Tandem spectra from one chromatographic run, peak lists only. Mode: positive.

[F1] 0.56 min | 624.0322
mz: [622.029, 540.005, 477.987, 558.014, 393.969, 475.992, 455.986, 624.033, 331.953, 415.972]
ab: [100, 11, 5, 3, 3, 3, 3, 2, 2, 2]

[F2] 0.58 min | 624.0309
mz: [622.029, 540.004, 477.987, 558.015, 475.992, 393.970, 455.985, 413.975, 624.032]
ab: [100, 12, 5, 4, 4, 3, 2, 2, 2]

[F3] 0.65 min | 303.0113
mz: [186.089, 185.081, 221.058, 223.054, 187.091, 108.067, 204.031, 222.059, 107.059, 169.062, 206.026, 219.042, 168.053, 170.069]
ab: [100, 50, 47, 31, 24, 23, 17, 17, 14, 9, 9, 7, 5, 5]

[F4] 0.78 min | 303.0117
mz: [186.088, 185.081, 221.057, 108.068, 187.092, 223.055, 204.032, 206.025, 222.061, 169.063, 107.058, 159.079, 219.044, 196.046]
ab: [100, 51, 42, 37, 15, 14, 13, 12, 12, 11, 9, 8, 7, 5]

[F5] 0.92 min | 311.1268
mz: [198.043, 216.052, 170.049, 152.036, 114.089, 281.093, 150.054, 199.048, 299.105, 141.051, 197.098, 206.099, 188.058, 159.058]
ab: [100, 69, 37, 19, 15, 15, 14, 13, 12, 11, 11, 11, 10, 10]

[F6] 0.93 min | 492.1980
mz: [190.054, 172.044, 285.127, 379.113, 283.132, 284.040, 303.139, 302.051, 265.120, 266.031, 208.065, 397.125, 152.039, 284.134]
ab: [100, 99, 83, 61, 55, 51, 46, 46, 39, 33, 33, 22, 17, 16]

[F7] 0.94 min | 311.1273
mz: [198.043, 216.054, 170.048, 114.092, 198.093, 299.105, 186.021, 152.038, 159.062, 188.058, 206.072, 234.060, 199.047, 281.095]
ab: [100, 59, 42, 38, 37, 33, 31, 29, 27, 21, 16, 16, 14, 14]

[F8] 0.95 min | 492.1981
mz: [172.044, 190.054, 285.129, 283.131, 379.114, 303.139, 284.040, 265.121, 302.050, 266.030, 208.065, 397.125, 286.128, 301.142]
ab: [100, 67, 63, 53, 53, 51, 47, 44, 39, 36, 28, 22, 18, 18]

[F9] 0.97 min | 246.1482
mz: [151.074, 136.072, 170.048, 142.069, 152.038, 188.059, 133.063, 160.080, 114.090, 199.113, 171.051, 189.059, 153.067, 153.041]
ab: [100, 89, 50, 44, 30, 24, 21, 18, 18, 12, 7, 6, 6, 5]

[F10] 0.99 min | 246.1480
mz: [151.074, 136.072, 170.048, 152.038, 142.069, 188.058, 133.064, 160.080, 199.113, 206.070, 96.079, 114.090, 174.040, 123.011]
ab: [100, 91, 54, 46, 37, 29, 21, 12, 12, 11, 11, 10, 8, 6]

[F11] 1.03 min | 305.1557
mz: [151.074, 305.156, 199.112, 142.070, 160.080, 170.048, 133.063, 152.037, 188.057, 190.109, 114.091, 162.079, 172.044, 153.070]
ab: [100, 61, 59, 45, 42, 36, 36, 32, 21, 19, 19, 9, 9, 9]

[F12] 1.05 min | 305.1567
mz: [151.075, 199.113, 142.069, 305.156, 170.049, 160.080, 152.038, 133.063, 114.091, 188.060, 190.109, 96.080, 143.072, 152.077]
ab: [100, 47, 35, 34, 32, 28, 21, 15, 14, 10, 8, 7, 7, 7]

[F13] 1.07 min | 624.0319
mz: [622.029, 540.006, 477.989, 558.015, 475.992, 393.969, 455.987, 624.033, 415.972, 413.976, 331.953]
ab: [100, 13, 5, 5, 3, 3, 3, 2, 2, 2, 2]

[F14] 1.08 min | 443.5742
mz: [300.106, 282.098, 283.094, 285.089, 215.033, 214.014, 299.105, 301.104, 216.017, 232.027, 233.042, 171.028, 335.106, 188.033]
ab: [100, 94, 80, 62, 61, 52, 51, 44, 32, 32, 32, 29, 28, 28]

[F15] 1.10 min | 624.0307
mz: [622.029, 540.005, 477.988, 558.015, 393.969, 475.992, 415.972, 624.033, 455.986]
ab: [100, 12, 5, 5, 4, 3, 2, 2, 2]

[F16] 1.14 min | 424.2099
mz: [198.043, 216.054, 311.128, 234.064, 199.047, 217.057, 152.037, 170.048, 329.136, 312.133, 235.064, 188.059, 200.042]
ab: [100, 84, 25, 19, 10, 8, 8, 7, 6, 3, 3, 3, 2]

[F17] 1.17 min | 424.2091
mz: [198.043, 216.054, 311.125, 234.064, 199.046, 170.048, 217.056, 329.136, 188.057, 152.037, 312.128, 235.067]
ab: [100, 70, 21, 20, 11, 11, 5, 5, 4, 3, 3, 2]

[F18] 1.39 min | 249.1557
mz: [136.072, 115.959, 161.078, 133.069, 188.029, 135.990, 193.932, 157.109, 137.077, 190.904, 139.041, 217.870, 137.998, 213.131]
ab: [100, 15, 12, 10, 10, 9, 9, 8, 8, 8, 8, 8, 8, 7]

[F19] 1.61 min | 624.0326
mz: [622.029, 540.005, 477.987, 558.015, 393.970, 455.986, 475.992, 541.006, 624.031]
ab: [100, 12, 5, 5, 3, 3, 3, 2, 2]

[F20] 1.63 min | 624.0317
mz: [622.029, 540.004, 477.988, 558.013, 393.969, 475.992, 624.032, 455.985, 331.952]
ab: [100, 10, 5, 4, 4, 3, 2, 2, 2]

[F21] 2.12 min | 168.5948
mz: [144.066, 163.017, 165.014, 143.061, 151.018, 116.047, 129.052, 164.019, 128.047, 155.060, 162.011, 127.040, 153.015, 114.129]
ab: [100, 86, 38, 32, 30, 23, 19, 18, 17, 16, 16, 16, 15, 14]

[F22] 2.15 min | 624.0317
mz: [622.029, 540.004, 477.988, 558.013, 393.969, 455.986, 624.033, 475.992, 415.970]
ab: [100, 13, 5, 4, 3, 3, 3, 2, 2]

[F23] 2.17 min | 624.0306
mz: [622.029, 540.004, 477.988, 558.015, 475.992, 393.969, 455.986, 413.976, 624.032, 415.971, 331.952]
ab: [100, 12, 5, 4, 4, 3, 3, 2, 2, 2, 2]

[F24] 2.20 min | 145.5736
mz: [144.066, 117.056, 143.057, 116.048, 138.010, 85.037, 129.012, 114.937, 128.048, 90.049, 142.056, 136.009, 131.065, 140.008]
ab: [100, 34, 31, 20, 19, 18, 14, 10, 10, 9, 8, 8, 8, 8]

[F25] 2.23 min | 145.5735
mz: [144.067, 116.049, 143.058, 129.009, 126.033, 128.047, 129.058, 136.006, 71.956, 73.088, 114.047, 99.010, 138.014, 111.998]
ab: [100, 58, 44, 20, 19, 18, 17, 16, 13, 13, 12, 11, 11, 10]

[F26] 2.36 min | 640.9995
mz: [602.017, 120.079, 157.094, 258.138, 424.822, 249.860, 582.025, 250.839, 427.822, 510.125, 396.852, 380.706, 223.147, 391.183]
ab: [100, 26, 26, 21, 20, 19, 18, 17, 17, 17, 16, 16, 16, 15]

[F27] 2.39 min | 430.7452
mz: [169.132, 155.081, 197.128, 248.160, 136.074, 193.096, 318.144, 411.225, 319.151, 129.101, 147.113, 198.133, 127.085, 419.187]
ab: [100, 57, 30, 24, 23, 22, 22, 20, 15, 15, 14, 12, 12, 12]

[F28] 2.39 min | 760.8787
mz: [342.128, 169.093, 695.966, 241.081, 739.959, 343.126, 213.080, 311.168, 545.800, 721.943, 130.048, 338.194, 444.243, 259.088]
ab: [100, 38, 28, 26, 23, 22, 21, 20, 20, 20, 19, 19, 19, 19]

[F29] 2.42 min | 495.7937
mz: [199.179, 261.157, 185.090, 161.091, 272.123, 373.168, 189.086, 254.109, 374.241, 244.129, 116.068, 129.100, 203.101, 171.074]
ab: [100, 58, 53, 38, 33, 32, 31, 29, 26, 23, 21, 19, 19, 18]

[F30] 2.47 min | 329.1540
mz: [136.074, 183.064, 120.080, 119.046, 91.052, 114.091, 110.108, 118.062, 137.078, 197.076, 327.176, 101.953, 130.093, 185.161]
ab: [100, 23, 19, 17, 14, 14, 10, 10, 10, 10, 9, 9, 9, 8]

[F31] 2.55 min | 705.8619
mz: [207.111, 545.298, 120.078, 235.106, 387.161, 646.349, 644.007, 171.074, 458.194, 239.129, 357.155, 546.306, 318.138, 582.250]
ab: [100, 55, 37, 34, 27, 26, 24, 22, 22, 21, 20, 19, 19, 18]

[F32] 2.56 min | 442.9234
mz: [344.189, 217.081, 129.100, 248.157, 441.246, 155.077, 361.242, 189.085, 252.133, 182.126, 325.189, 215.138, 330.168, 116.069]
ab: [100, 58, 33, 20, 19, 19, 17, 16, 15, 14, 14, 13, 13, 13]

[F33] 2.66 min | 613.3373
mz: [613.337, 121.082, 272.154, 129.102, 370.237, 136.075, 339.172, 254.150, 295.170, 192.101, 359.167, 230.147, 221.094, 235.120]
ab: [100, 5, 5, 5, 4, 4, 4, 4, 4, 4, 4, 4, 3, 3]

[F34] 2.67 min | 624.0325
mz: [622.029, 540.005, 558.014, 477.988, 475.992, 393.969, 455.986, 624.032, 413.976]
ab: [100, 12, 4, 4, 3, 3, 3, 2, 2]

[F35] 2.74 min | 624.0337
mz: [622.030, 540.006, 477.989, 558.016, 393.969, 475.993, 455.987, 331.953, 624.035]
ab: [100, 14, 5, 5, 3, 3, 3, 2, 2]

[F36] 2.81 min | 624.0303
mz: [622.029, 540.004, 477.988, 558.014, 393.970, 624.031, 475.992, 415.971, 455.986, 413.975]
ab: [100, 12, 5, 4, 3, 3, 3, 3, 2, 2]

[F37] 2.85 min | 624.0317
mz: [622.028, 540.004, 477.987, 558.014, 475.991, 393.969, 455.985, 413.977, 624.031, 541.007]
ab: [100, 12, 5, 4, 3, 3, 2, 2, 2, 2]

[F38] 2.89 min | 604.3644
mz: [133.086, 102.067, 177.112, 261.160, 146.092, 124.083, 129.104, 144.077, 155.100, 601.331, 127.087, 166.090, 415.167, 601.837]
ab: [100, 63, 47, 36, 36, 30, 20, 19, 15, 15, 15, 14, 14, 13]

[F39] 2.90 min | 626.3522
mz: [623.036, 624.037, 626.348, 133.087, 541.013, 177.113, 102.068, 478.993, 456.992, 622.031, 540.006, 124.080, 146.093, 394.975]
ab: [100, 42, 41, 16, 12, 12, 7, 6, 5, 5, 5, 4, 4, 4]

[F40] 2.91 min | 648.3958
mz: [177.113, 133.086, 124.081, 144.079, 146.093, 155.100, 221.139, 102.067, 645.857, 387.204, 129.102, 425.926, 645.349, 339.217]
ab: [100, 84, 58, 44, 36, 32, 26, 25, 23, 21, 20, 19, 18, 16]

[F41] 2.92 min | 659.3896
mz: [133.087, 177.114, 144.079, 166.092, 178.116, 221.140, 188.103, 102.068, 131.074, 124.083, 232.126, 463.263, 185.090, 375.200]
ab: [100, 57, 46, 41, 27, 25, 23, 22, 20, 18, 17, 17, 17, 16]

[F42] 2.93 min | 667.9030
mz: [133.087, 124.082, 177.114, 155.099, 102.068, 146.094, 144.080, 201.104, 221.140, 166.092, 183.081, 131.073, 168.106, 199.125]
ab: [100, 89, 56, 49, 48, 43, 35, 28, 24, 23, 22, 21, 19, 19]

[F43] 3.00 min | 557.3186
mz: [177.111, 133.085, 144.076, 124.080, 146.093, 188.104, 102.065, 555.633, 233.066, 166.088, 204.071, 160.046, 555.295, 349.183]
ab: [100, 91, 49, 41, 33, 27, 27, 23, 21, 20, 19, 19, 17, 16]

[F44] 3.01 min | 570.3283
mz: [133.085, 177.111, 166.088, 124.079, 144.076, 221.135, 184.074, 134.091, 102.067, 155.100, 146.093, 349.179, 182.059, 283.172]
ab: [100, 57, 42, 31, 30, 21, 21, 18, 17, 14, 14, 13, 12, 12]

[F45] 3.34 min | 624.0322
mz: [622.028, 540.005, 477.988, 558.013, 393.969, 475.992, 455.985, 624.033, 413.975, 415.969, 331.953]
ab: [100, 13, 6, 4, 3, 3, 3, 2, 2, 2, 2]

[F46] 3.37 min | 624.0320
mz: [622.028, 540.004, 477.988, 558.014, 393.970, 475.992, 455.986, 624.032, 413.975]
ab: [100, 12, 5, 4, 3, 3, 3, 2, 2]

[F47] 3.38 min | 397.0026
mz: [204.032, 220.026, 267.993, 169.063, 222.024, 206.029, 115.961, 185.056, 112.989, 165.845, 161.093, 269.989, 164.076, 205.034]
ab: [100, 73, 25, 22, 21, 16, 12, 11, 10, 9, 8, 8, 8, 8]

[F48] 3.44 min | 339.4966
mz: [207.031, 189.021, 225.043, 133.064, 151.075, 243.053, 107.084, 145.030, 190.025, 244.064, 105.067, 161.996, 123.079, 180.011]
ab: [100, 92, 89, 61, 47, 33, 25, 23, 17, 17, 16, 12, 8, 7]

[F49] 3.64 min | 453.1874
mz: [453.186, 319.184, 361.122, 295.195, 123.076, 202.099, 219.136, 279.153, 263.160, 247.938, 253.196, 266.174, 231.052, 172.038]
ab: [100, 16, 16, 13, 13, 12, 12, 12, 12, 12, 12, 11, 11, 11]

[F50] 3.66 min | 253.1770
mz: [253.175, 239.055, 133.076, 154.983, 60.070, 206.049, 180.910, 122.988, 236.893, 111.078, 131.970, 140.080, 149.062, 193.976]
ab: [100, 13, 12, 11, 11, 11, 11, 10, 10, 10, 10, 10, 10, 10]

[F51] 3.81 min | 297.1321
mz: [184.168, 133.065, 159.006, 185.171, 214.914, 255.129, 140.993, 185.056, 179.019, 253.082, 234.896, 169.017, 141.036, 173.992]
ab: [100, 23, 19, 19, 15, 15, 15, 13, 12, 12, 11, 11, 11, 10]

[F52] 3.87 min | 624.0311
mz: [622.029, 540.005, 558.014, 477.988, 475.992, 393.970, 455.986, 413.975, 624.033, 415.971, 331.952]
ab: [100, 12, 4, 4, 3, 3, 3, 3, 2, 2, 2]

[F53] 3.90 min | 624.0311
mz: [622.029, 540.004, 477.986, 558.014, 475.992, 624.031, 393.969, 455.986, 415.970, 413.975]
ab: [100, 12, 6, 4, 4, 3, 3, 3, 2, 2]

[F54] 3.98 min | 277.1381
mz: [277.138, 149.021, 151.087, 109.098, 201.043, 170.952, 167.921, 147.116, 192.016, 242.043, 141.973, 161.993, 203.107, 181.050]
ab: [100, 15, 9, 7, 7, 6, 6, 6, 6, 6, 5, 5, 5, 5]

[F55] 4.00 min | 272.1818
mz: [195.135, 167.140, 151.146, 109.099, 149.130, 139.073, 196.138, 137.094, 135.079, 153.089, 152.149, 191.139, 111.078, 125.093]
ab: [100, 37, 35, 26, 25, 24, 21, 20, 18, 15, 14, 13, 13, 13]

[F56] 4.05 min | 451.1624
mz: [337.023, 393.083, 394.094, 331.128, 175.014, 151.014, 147.113, 341.230, 131.086, 206.112, 227.041, 338.029, 163.016, 359.243]
ab: [100, 97, 37, 34, 31, 26, 17, 16, 15, 15, 15, 14, 14, 13]

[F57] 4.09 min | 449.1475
mz: [337.023, 393.085, 163.013, 133.065, 338.026, 394.087, 151.014, 175.017, 260.988, 227.047, 98.984, 181.024, 346.060, 239.047]
ab: [100, 61, 12, 11, 11, 7, 7, 7, 6, 6, 5, 4, 4, 4]

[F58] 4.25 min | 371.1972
mz: [271.145, 371.197, 215.082, 272.147, 255.112, 159.020, 229.918, 216.081, 323.179, 237.102, 297.991, 353.188, 235.120, 253.136]
ab: [100, 75, 68, 25, 19, 16, 16, 14, 10, 10, 9, 9, 8, 7]

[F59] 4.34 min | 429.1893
mz: [133.063, 105.068, 120.082, 279.124, 183.065, 134.067, 336.121, 137.988, 117.039, 97.103, 123.082, 120.056, 136.053, 223.058]
ab: [100, 19, 12, 10, 10, 9, 9, 8, 8, 8, 8, 8, 8, 8]

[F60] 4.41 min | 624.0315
mz: [622.029, 540.004, 558.014, 477.987, 393.969, 455.986, 475.993, 624.030, 331.953]
ab: [100, 13, 5, 4, 4, 3, 3, 3, 2]

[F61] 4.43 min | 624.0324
mz: [622.029, 540.005, 477.988, 558.015, 393.970, 475.992, 455.987, 624.033, 413.976]
ab: [100, 11, 5, 4, 4, 3, 3, 2, 2]

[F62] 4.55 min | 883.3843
mz: [453.187, 454.191, 219.175, 455.251, 522.583, 441.882, 455.192, 246.076, 219.219, 178.106, 155.085, 383.141, 453.263, 527.123]
ab: [100, 43, 11, 9, 8, 8, 7, 7, 7, 7, 7, 7, 7, 7]

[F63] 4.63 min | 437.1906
mz: [437.191, 303.119, 184.076, 119.087, 399.160, 352.770, 435.292, 208.109, 197.190, 108.968, 316.989, 122.053, 128.987, 237.117]
ab: [100, 7, 7, 5, 4, 4, 4, 4, 4, 3, 3, 3, 3, 3]

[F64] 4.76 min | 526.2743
mz: [129.053, 269.174, 185.115, 392.181, 211.133, 158.100, 220.165, 143.071, 240.169, 148.121, 197.114, 133.066, 239.166, 116.045]
ab: [100, 78, 48, 30, 29, 27, 26, 24, 20, 19, 18, 18, 17, 17]

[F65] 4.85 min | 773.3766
mz: [331.130, 387.192, 332.133, 388.196, 175.015, 275.066, 231.077, 333.134, 389.199]
ab: [100, 78, 17, 15, 8, 5, 4, 2, 2]

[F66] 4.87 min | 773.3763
mz: [331.130, 387.193, 388.196, 332.133, 175.015, 231.078, 275.066, 333.138, 389.198]
ab: [100, 58, 14, 13, 9, 6, 4, 3, 2]

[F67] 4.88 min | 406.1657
mz: [175.015, 331.129, 332.133, 275.065, 387.190, 231.078, 333.138, 227.045, 176.023, 345.176, 147.115, 273.015, 388.194, 276.068]
ab: [100, 90, 24, 19, 16, 16, 12, 12, 9, 8, 7, 6, 5, 5]

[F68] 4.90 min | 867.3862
mz: [453.170, 437.191, 454.173, 438.194, 455.169, 456.166, 453.105, 453.282, 451.270, 439.204, 404.728, 605.824, 133.073, 218.243]
ab: [100, 40, 26, 14, 13, 4, 4, 3, 3, 3, 3, 3, 3, 3]

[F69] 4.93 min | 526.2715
mz: [119.084, 135.080, 129.053, 107.085, 281.135, 120.087, 136.082, 415.211, 147.065, 133.063, 269.166, 130.057, 416.213, 197.112]
ab: [100, 50, 16, 12, 12, 12, 11, 9, 8, 7, 5, 5, 4, 4]

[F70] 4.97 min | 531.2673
mz: [119.084, 133.062, 263.123, 135.078, 120.086, 118.084, 107.084, 117.067, 111.042]
ab: [100, 19, 11, 11, 10, 6, 3, 3, 3]

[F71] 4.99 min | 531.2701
mz: [119.084, 133.063, 135.080, 118.084, 120.087, 263.125, 107.083, 91.054, 111.042, 143.087, 129.054, 157.096, 121.090, 105.067]
ab: [100, 19, 15, 12, 12, 8, 5, 5, 3, 3, 3, 3, 3, 3]

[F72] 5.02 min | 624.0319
mz: [622.029, 540.005, 558.015, 477.988, 393.970, 475.993, 624.031, 455.986]
ab: [100, 12, 5, 4, 3, 3, 3, 2]

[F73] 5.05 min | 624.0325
mz: [622.029, 540.004, 477.988, 558.015, 393.969, 624.032, 455.986, 475.993]
ab: [100, 12, 5, 4, 3, 3, 3, 2]

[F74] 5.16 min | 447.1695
mz: [391.105, 335.043, 259.016, 447.173, 392.112, 336.043, 149.061, 239.044, 141.071, 319.802, 123.083, 179.057, 391.164, 222.166]
ab: [100, 45, 27, 20, 20, 16, 14, 14, 10, 10, 9, 9, 9, 8]

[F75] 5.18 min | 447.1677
mz: [391.105, 447.167, 140.996, 259.013, 392.106, 335.040, 105.068, 227.043, 335.220, 237.028, 133.072, 147.114, 149.057, 141.095]
ab: [100, 23, 20, 20, 20, 19, 18, 18, 15, 13, 12, 12, 12, 12]

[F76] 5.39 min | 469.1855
mz: [469.187, 201.068, 184.073, 102.055, 291.076, 362.926, 267.142, 294.959, 161.113, 111.009, 297.189, 357.137, 448.302, 110.976]
ab: [100, 14, 12, 9, 9, 8, 8, 8, 8, 8, 8, 8, 7, 7]

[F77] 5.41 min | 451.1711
mz: [451.170, 282.277, 311.253, 341.237, 184.079, 148.088, 199.006, 220.917, 295.157, 190.962, 238.889, 335.073, 236.233, 340.814]
ab: [100, 11, 9, 8, 7, 7, 7, 6, 6, 6, 6, 6, 5, 5]

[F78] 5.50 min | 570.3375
mz: [184.072, 185.073, 210.089, 239.096, 313.270, 312.116, 229.026, 129.102, 104.107, 483.688, 352.094, 242.030, 361.231, 149.016]
ab: [100, 16, 13, 12, 11, 8, 7, 6, 6, 6, 6, 6, 6, 6]

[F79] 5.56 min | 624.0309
mz: [622.028, 540.005, 477.988, 558.013, 393.970, 475.992, 455.986, 624.031, 413.977, 415.970]
ab: [100, 13, 7, 5, 3, 3, 3, 3, 3, 2]

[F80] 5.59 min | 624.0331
mz: [622.029, 540.004, 477.989, 558.014, 393.970, 475.992, 624.031, 455.987]
ab: [100, 12, 5, 4, 3, 3, 3, 2]

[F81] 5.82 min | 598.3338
mz: [184.073, 282.109, 339.286, 222.090, 327.111, 125.001, 340.114, 185.079, 222.117, 341.287, 135.117, 268.095, 393.176, 340.284]
ab: [100, 15, 15, 11, 8, 7, 7, 6, 6, 6, 6, 6, 5, 5]

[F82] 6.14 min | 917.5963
mz: [339.288, 480.308, 438.297, 481.310, 462.297, 340.291, 266.284, 420.285, 439.298, 284.294, 419.253, 308.294, 216.063, 544.335]
ab: [100, 93, 59, 25, 25, 17, 16, 15, 14, 13, 10, 8, 8, 7]

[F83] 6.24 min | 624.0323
mz: [622.029, 540.004, 477.988, 558.015, 393.970, 455.986, 475.992, 624.031, 413.977]
ab: [100, 12, 5, 5, 3, 3, 3, 2, 2]

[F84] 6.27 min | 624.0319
mz: [622.029, 540.005, 477.988, 558.015, 475.992, 393.970, 455.986, 624.032, 415.972, 413.974]
ab: [100, 13, 6, 4, 4, 4, 3, 3, 2, 2]

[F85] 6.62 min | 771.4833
mz: [771.484, 184.072, 332.734, 133.089, 185.097, 724.309, 271.995, 292.242, 177.115, 540.727, 79.976, 590.170, 749.569, 627.353]
ab: [100, 11, 3, 3, 3, 3, 3, 3, 3, 3, 3, 3, 3, 3]

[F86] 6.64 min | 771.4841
mz: [771.483, 184.072, 209.116, 461.782, 321.339, 628.538, 294.222, 291.237, 405.684, 280.162, 354.703, 445.252, 565.806, 437.335]
ab: [100, 12, 3, 3, 2, 2, 2, 2, 2, 2, 2, 2, 2, 2]

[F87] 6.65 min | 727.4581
mz: [727.457, 184.073, 339.283, 447.247, 259.200, 340.283, 90.032, 724.980, 318.169, 275.141, 626.069, 166.104, 371.201, 443.162]
ab: [100, 6, 4, 3, 2, 2, 2, 2, 2, 2, 2, 2, 2, 2]

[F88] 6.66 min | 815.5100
mz: [815.512, 184.073, 185.074, 125.004, 419.187, 630.545, 633.568, 729.385, 259.097, 180.985, 186.078, 649.522, 594.095, 336.104]
ab: [100, 77, 8, 6, 4, 3, 3, 3, 3, 3, 3, 3, 3, 3]

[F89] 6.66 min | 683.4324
mz: [683.432, 184.072, 622.024, 104.105, 249.179, 125.020, 140.069, 416.155, 129.919, 235.128, 93.069, 337.278, 424.253, 109.105]
ab: [100, 7, 4, 2, 2, 2, 2, 2, 2, 2, 2, 2, 2, 2]

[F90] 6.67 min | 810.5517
mz: [184.073, 810.552, 291.230, 247.206, 221.142, 133.084, 177.112, 793.534, 165.089, 209.114, 175.090, 248.208, 354.220, 121.063]
ab: [100, 22, 15, 14, 12, 11, 11, 11, 10, 9, 8, 8, 7, 7]

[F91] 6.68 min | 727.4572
mz: [727.457, 184.072, 247.203, 641.349, 292.233, 248.204, 333.242, 200.137, 337.276, 214.125, 222.097, 272.191, 500.932, 397.316]
ab: [100, 5, 2, 2, 1, 1, 1, 1, 1, 1, 1, 1, 1, 1]

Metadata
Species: Homo sapiens
Acquired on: maXis
Preparation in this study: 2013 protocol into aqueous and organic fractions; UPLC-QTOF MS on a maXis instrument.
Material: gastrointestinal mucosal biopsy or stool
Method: organic extract, maXis
Project: Human dataset
